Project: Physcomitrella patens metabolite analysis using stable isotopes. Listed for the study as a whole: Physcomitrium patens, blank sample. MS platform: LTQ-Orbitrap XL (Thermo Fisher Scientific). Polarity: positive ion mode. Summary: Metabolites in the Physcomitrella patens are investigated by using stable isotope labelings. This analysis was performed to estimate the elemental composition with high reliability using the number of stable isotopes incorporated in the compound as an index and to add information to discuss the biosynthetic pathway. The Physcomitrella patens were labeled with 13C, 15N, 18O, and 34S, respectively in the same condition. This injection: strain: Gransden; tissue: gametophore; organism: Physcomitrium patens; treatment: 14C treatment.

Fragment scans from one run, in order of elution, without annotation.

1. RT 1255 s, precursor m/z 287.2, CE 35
86.1 30.0 | 87.1 9.5 | 130.1 16.0 | 131.1 13.8 | 132.1 28.5 | 133.2 17.0 | 182.1 29.1 | 183.2 50.0 | 200.1 46.7 | 201.2 100.0 | 228.5 7.4 | 229.3 12.3 | 241.1 2.4 | 242.2 31.0

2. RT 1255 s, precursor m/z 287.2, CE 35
86.0 18.7 | 87.1 21.2 | 88.2 7.5 | 130.0 12.2 | 131.0 16.0 | 132.0 22.0 | 133.0 16.7 | 134.1 10.3 | 182.2 7.6 | 183.3 31.4 | 184.2 42.1 | 200.1 11.2 | 201.2 63.1 | 202.2 100.0 | 229.3 6.5 | 230.2 9.3 | 242.5 8.4 | 243.3 39.5

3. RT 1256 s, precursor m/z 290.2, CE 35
86.2 13.5 | 87.1 15.8 | 88.2 13.5 | 130.1 9.0 | 131.2 18.7 | 132.2 29.6 | 133.2 29.2 | 134.1 19.7 | 183.3 17.8 | 184.2 47.6 | 185.2 28.2 | 201.2 32.9 | 202.2 100.0 | 203.1 86.7 | 230.1 16.2 | 231.3 11.8 | 243.3 18.5 | 244.4 39.8

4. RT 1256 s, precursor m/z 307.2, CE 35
103.1 5.5 | 120.0 100.0 | 143.1 8.9 | 146.1 65.6 | 164.0 11.3 | 166.1 66.6 | 192.1 63.9 | 200.2 2.2 | 202.1 15.5 | 206.2 2.2 | 220.1 71.0 | 248.2 7.4 | 261.2 28.5 | 289.2 3.3

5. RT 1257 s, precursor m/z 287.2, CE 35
86.1 30.1 | 87.1 7.6 | 130.1 27.6 | 131.1 4.3 | 132.0 36.5 | 133.1 8.8 | 182.2 49.2 | 183.3 21.2 | 200.1 100.0 | 201.2 34.8 | 228.2 10.1 | 229.1 3.1 | 241.2 21.0 | 242.3 16.1 | 269.1 2.5

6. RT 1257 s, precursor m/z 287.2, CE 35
86.0 25.4 | 87.1 12.8 | 130.0 24.8 | 131.1 10.9 | 132.0 30.5 | 133.1 14.7 | 182.2 31.9 | 183.2 57.7 | 200.1 55.5 | 201.2 100.0 | 228.2 7.3 | 229.2 9.4 | 241.3 9.0 | 242.3 43.9 | 270.2 2.1

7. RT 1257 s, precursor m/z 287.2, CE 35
86.1 23.3 | 87.1 20.1 | 88.2 5.3 | 130.1 13.2 | 131.0 15.7 | 132.2 32.2 | 133.1 21.9 | 134.1 10.3 | 182.2 10.7 | 183.2 39.4 | 184.2 46.8 | 200.1 13.5 | 201.1 90.9 | 202.3 100.0 | 229.0 11.1 | 230.1 13.7 | 242.2 15.2 | 243.4 50.8

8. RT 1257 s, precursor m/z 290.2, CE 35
86.1 14.6 | 87.1 25.8 | 88.1 12.5 | 130.0 12.2 | 131.1 22.1 | 132.1 25.4 | 133.0 28.3 | 134.1 15.1 | 183.2 18.1 | 184.2 47.1 | 185.2 37.9 | 201.0 52.2 | 202.2 100.0 | 203.3 81.5 | 230.3 10.9 | 231.2 10.8 | 243.2 25.6 | 244.3 36.4

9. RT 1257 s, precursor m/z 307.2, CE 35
103.1 4.9 | 120.1 100.0 | 128.1 4.6 | 143.1 11.6 | 146.0 65.7 | 164.1 10.3 | 166.2 73.6 | 192.2 70.0 | 202.2 13.8 | 206.1 4.0 | 220.1 68.1 | 248.2 11.1 | 261.3 30.5 | 289.1 5.8

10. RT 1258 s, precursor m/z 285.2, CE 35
86.1 33.8 | 87.0 5.0 | 130.0 25.7 | 131.2 7.6 | 132.2 43.8 | 133.2 9.0 | 182.1 54.0 | 183.2 18.6 | 200.2 100.0 | 201.1 42.1 | 228.0 9.7 | 229.1 4.2 | 241.3 25.9 | 242.2 16.6 | 270.1 2.1

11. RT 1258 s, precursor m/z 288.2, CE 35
86.0 28.4 | 87.1 11.7 | 130.1 21.0 | 131.1 7.8 | 132.1 33.5 | 133.2 14.1 | 182.2 25.5 | 183.2 50.0 | 200.1 53.1 | 201.2 100.0 | 228.1 5.4 | 229.3 14.1 | 241.3 8.1 | 242.2 38.0 | 270.2 4.6

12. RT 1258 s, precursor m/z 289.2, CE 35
86.1 21.1 | 87.2 27.5 | 88.2 7.5 | 130.0 9.2 | 131.0 22.3 | 132.2 28.8 | 133.1 22.3 | 134.1 11.3 | 182.2 10.9 | 183.2 40.5 | 184.2 54.0 | 200.1 12.7 | 201.2 71.1 | 202.3 100.0 | 229.3 9.6 | 230.2 16.5 | 242.5 17.0 | 243.3 49.1
